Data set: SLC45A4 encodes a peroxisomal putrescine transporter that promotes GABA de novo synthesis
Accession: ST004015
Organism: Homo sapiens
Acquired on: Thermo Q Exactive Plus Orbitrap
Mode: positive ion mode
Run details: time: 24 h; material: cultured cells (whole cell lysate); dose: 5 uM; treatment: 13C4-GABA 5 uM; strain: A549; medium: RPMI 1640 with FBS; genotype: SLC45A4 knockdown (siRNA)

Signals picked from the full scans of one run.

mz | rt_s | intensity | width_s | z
85.042 | 997 | 4.1e4 | 10 | -
120.089 | 999 | 3.1e4 | 216 | -
85.042 | 1012 | 3.8e4 | 6 | -
235.117 | 1014 | 3.2e4 | 146 | -
117.087 | 1017 | 3.9e4 | 193 | -
85.042 | 1025 | 4.0e4 | 9 | -
343.144 | 1030 | 4.1e4 | 26 | -
85.042 | 1030 | 3.5e4 | 4 | -
141.091 | 1034 | 3.2e4 | 189 | -
266.123 | 1036 | 3.3e4 | 135 | -
272.200 | 1037 | 8.0e4 | 269 | -
85.042 | 1038 | 4.1e4 | 8 | -
164.920 | 1039 | 2.2e5 | 225 | -
85.042 | 1042 | 3.9e4 | 2 | -
368.945 | 1042 | 3.6e4 | 128 | -
85.042 | 1044 | 4.1e4 | 3 | -
353.229 | 1048 | 3.3e4 | 125 | -
85.042 | 1049 | 3.6e4 | 5 | -
189.073 | 1052 | 8.9e4 | 140 | -
257.099 | 1053 | 4.3e4 | 169 | -
204.913 | 1055 | 3.9e4 | 115 | -
124.097 | 1057 | 3.5e4 | 136 | -
246.923 | 1058 | 7.4e4 | 140 | -
144.063 | 1059 | 4.2e4 | 108 | -
330.263 | 1059 | 6.6e4 | 153 | -
146.081 | 1062 | 5.9e4 | 351 | -
328.926 | 1062 | 3.1e4 | 81 | -
286.916 | 1063 | 3.2e4 | 114 | -
225.109 | 1066 | 3.2e4 | 128 | -
301.141 | 1067 | 3.6e4 | 158 | -
210.956 | 1067 | 1.4e5 | 129 | -
85.042 | 1068 | 3.8e4 | 5 | -
304.284 | 1068 | 3.8e4 | 42 | -
331.002 | 1069 | 5.2e4 | 128 | -
264.253 | 1070 | 1.3e5 | 61 | 1
327.008 | 1070 | 1.6e5 | 143 | -
304.248 | 1070 | 1.3e5 | 148 | -
172.097 | 1070 | 6.3e4 | 780 | -
309.282 | 1070 | 3.0e4 | 273 | -
436.341 | 1070 | 1.3e5 | 26 | 1
247.226 | 1070 | 1.1e5 | 54 | -
150.112 | 1070 | 7.6e4 | 624 | -
374.062 | 1070 | 4.0e4 | 41 | -
372.065 | 1071 | 4.5e4 | 23 | -
464.373 | 1072 | 4.6e4 | 16 | -
324.216 | 1072 | 1.0e5 | 161 | -
396.394 | 1073 | 5.3e4 | 14 | -
384.325 | 1073 | 3.2e4 | 26 | -
284.185 | 1073 | 2.2e5 | 120 | 1
268.915 | 1073 | 7.7e4 | 296 | -
413.266 | 1073 | 4.7e4 | 22 | -
365.135 | 1073 | 3.8e4 | 38 | -
292.284 | 1074 | 5.1e4 | 139 | -
332.894 | 1074 | 3.2e4 | 88 | -
266.897 | 1074 | 3.0e4 | 60 | -
226.904 | 1074 | 9.5e4 | 304 | -
181.133 | 1074 | 4.1e4 | 256 | -
155.106 | 1074 | 3.4e4 | 341 | -
338.341 | 1075 | 2.0e5 | 18 | -
256.154 | 1075 | 9.7e4 | 239 | -
230.247 | 1075 | 2.2e5 | 25 | 1
287.220 | 1075 | 6.3e4 | 206 | -
226.987 | 1076 | 1.9e5 | 113 | -
199.169 | 1076 | 6.2e4 | 160 | -
339.345 | 1076 | 5.0e4 | 16 | -
447.346 | 1076 | 3.5e4 | 17 | -
152.128 | 1076 | 7.9e4 | 150 | -
270.894 | 1076 | 3.5e4 | 173 | -
376.941 | 1076 | 3.4e4 | 58 | -
253.179 | 1077 | 3.1e4 | 63 | -
308.907 | 1077 | 3.0e4 | 67 | -
211.096 | 1077 | 1.0e5 | 151 | -
292.959 | 1077 | 5.5e4 | 67 | -
294.938 | 1077 | 5.1e4 | 73 | -
186.149 | 1078 | 3.3e4 | 309 | -
85.042 | 1078 | 3.9e4 | 2 | -
158.117 | 1080 | 3.0e4 | 679 | -
237.196 | 1080 | 6.1e4 | 42 | -
238.180 | 1081 | 3.2e4 | 53 | -
182.117 | 1081 | 8.6e4 | 250 | -
85.042 | 1082 | 3.5e4 | 7 | -
250.949 | 1083 | 2.6e5 | 81 | -
332.952 | 1084 | 4.0e4 | 58 | -
162.091 | 1085 | 5.2e4 | 38 | -
122.096 | 1086 | 7.0e4 | 35 | -
524.903 | 1086 | 3.0e4 | 65 | -
154.122 | 1087 | 3.4e4 | 238 | -
156.138 | 1087 | 1.2e5 | 59 | -
316.920 | 1087 | 1.1e5 | 77 | -
685.202 | 1087 | 3.3e4 | 16 | -
684.202 | 1088 | 4.5e4 | 17 | -
400.903 | 1088 | 3.1e4 | 69 | -
326.378 | 1088 | 4.6e4 | 17 | -
304.299 | 1089 | 7.0e4 | 14 | -
332.331 | 1089 | 4.6e4 | 15 | -
284.331 | 1090 | 3.3e4 | 18 | -
266.923 | 1091 | 3.4e4 | 71 | -
760.219 | 1091 | 3.4e4 | 15 | -
244.263 | 1093 | 5.7e4 | 16 | -
758.220 | 1093 | 5.5e4 | 16 | 1
140.107 | 1093 | 3.1e4 | 741 | -
212.935 | 1094 | 3.2e4 | 142 | -
296.918 | 1095 | 1.6e5 | 118 | -
698.254 | 1095 | 4.0e4 | 16 | 1
318.900 | 1095 | 1.5e5 | 146 | -
832.239 | 1096 | 3.4e4 | 19 | -
252.928 | 1096 | 3.3e4 | 117 | -
312.362 | 1097 | 4.8e4 | 27 | -
202.943 | 1097 | 3.3e4 | 90 | -
340.881 | 1097 | 6.7e4 | 169 | -
526.882 | 1098 | 4.4e4 | 75 | -
380.900 | 1098 | 8.3e4 | 81 | -
358.918 | 1099 | 4.3e4 | 88 | -
214.253 | 1101 | 3.5e4 | 18 | -
402.882 | 1102 | 5.1e4 | 87 | -
292.876 | 1103 | 4.0e4 | 195 | -
290.884 | 1104 | 3.1e4 | 228 | -
274.910 | 1107 | 1.8e5 | 195 | -
202.180 | 1109 | 1.4e5 | 98 | -
186.221 | 1114 | 3.1e4 | 31 | -
408.285 | 1117 | 3.4e4 | 75 | -
157.133 | 1118 | 7.8e4 | 52 | -
262.165 | 1118 | 4.1e4 | 209 | -
113.108 | 1120 | 2.3e5 | 112 | -
389.215 | 1121 | 5.4e4 | 99 | -
139.123 | 1122 | 1.1e5 | 51 | -
273.253 | 1122 | 3.6e4 | 97 | -
322.185 | 1125 | 2.1e5 | 102 | -
388.211 | 1125 | 2.2e5 | 105 | -
416.373 | 1125 | 8.0e4 | 104 | -
158.190 | 1126 | 5.6e4 | 41 | -
149.013 | 1127 | 5.0e4 | 70 | -
431.384 | 1130 | 1.2e5 | 98 | -
75.100 | 1131 | 4.0e4 | 78 | -
329.243 | 1131 | 3.8e4 | 86 | -
432.387 | 1131 | 3.6e4 | 82 | -
323.189 | 1135 | 3.4e4 | 79 | -
336.310 | 1139 | 5.4e4 | 143 | -
238.201 | 1140 | 2.0e5 | 117 | -
296.243 | 1140 | 5.4e4 | 143 | -
230.916 | 1143 | 4.7e4 | 153 | -
208.934 | 1144 | 4.6e4 | 122 | -
288.289 | 1146 | 1.3e5 | 228 | -
244.190 | 1148 | 9.6e4 | 192 | -
196.154 | 1149 | 1.7e5 | 130 | -
177.148 | 1152 | 5.6e4 | 207 | -
289.292 | 1152 | 3.2e4 | 135 | -
339.345 | 1155 | 3.7e4 | 135 | -
218.154 | 1155 | 3.2e4 | 213 | -
209.153 | 1156 | 3.6e4 | 235 | -
214.983 | 1156 | 3.2e4 | 158 | -
229.199 | 1158 | 3.3e4 | 150 | -
182.190 | 1160 | 3.3e4 | 66 | -
359.887 | 1161 | 3.3e4 | 183 | -
149.117 | 1162 | 3.1e4 | 175 | -
131.162 | 1163 | 7.1e4 | 48 | -
110.060 | 1166 | 4.0e4 | 170 | -
144.175 | 1166 | 1.0e5 | 102 | -
224.881 | 1168 | 4.4e4 | 108 | -
532.160 | 1172 | 3.1e4 | 202 | -
274.273 | 1173 | 3.0e4 | 175 | -
184.889 | 1177 | 7.9e4 | 105 | -
358.200 | 1178 | 3.5e4 | 185 | -
124.076 | 1178 | 5.7e4 | 192 | -
266.175 | 1186 | 3.4e4 | 229 | -
81.045 | 1187 | 9.6e4 | 220 | -
267.195 | 1195 | 3.6e4 | 195 | -
247.884 | 1199 | 5.2e4 | 114 | -
240.180 | 1202 | 1.3e5 | 201 | -
269.866 | 1205 | 3.2e4 | 128 | -
271.889 | 1222 | 3.1e4 | 212 | -
205.918 | 1225 | 3.7e4 | 177 | -
116.107 | 1226 | 1.5e5 | 205 | -
103.131 | 1229 | 4.7e4 | 42 | -
147.091 | 1229 | 3.2e4 | 44 | -
181.033 | 1230 | 7.0e4 | 67 | -
148.993 | 1235 | 3.0e4 | 194 | -
116.144 | 1241 | 4.4e4 | 32 | -
178.134 | 1241 | 4.8e4 | 49 | -
277.921 | 1247 | 3.9e4 | 116 | -
204.939 | 1249 | 3.1e4 | 157 | -
133.076 | 1254 | 7.1e4 | 33 | -
338.901 | 1254 | 4.5e4 | 161 | -
274.947 | 1264 | 3.1e4 | 165 | -
89.116 | 1265 | 4.2e4 | 33 | -
128.143 | 1288 | 6.2e4 | 22 | -
73.077 | 1289 | 9.3e4 | 31 | -
141.102 | 1309 | 3.3e4 | 55 | -
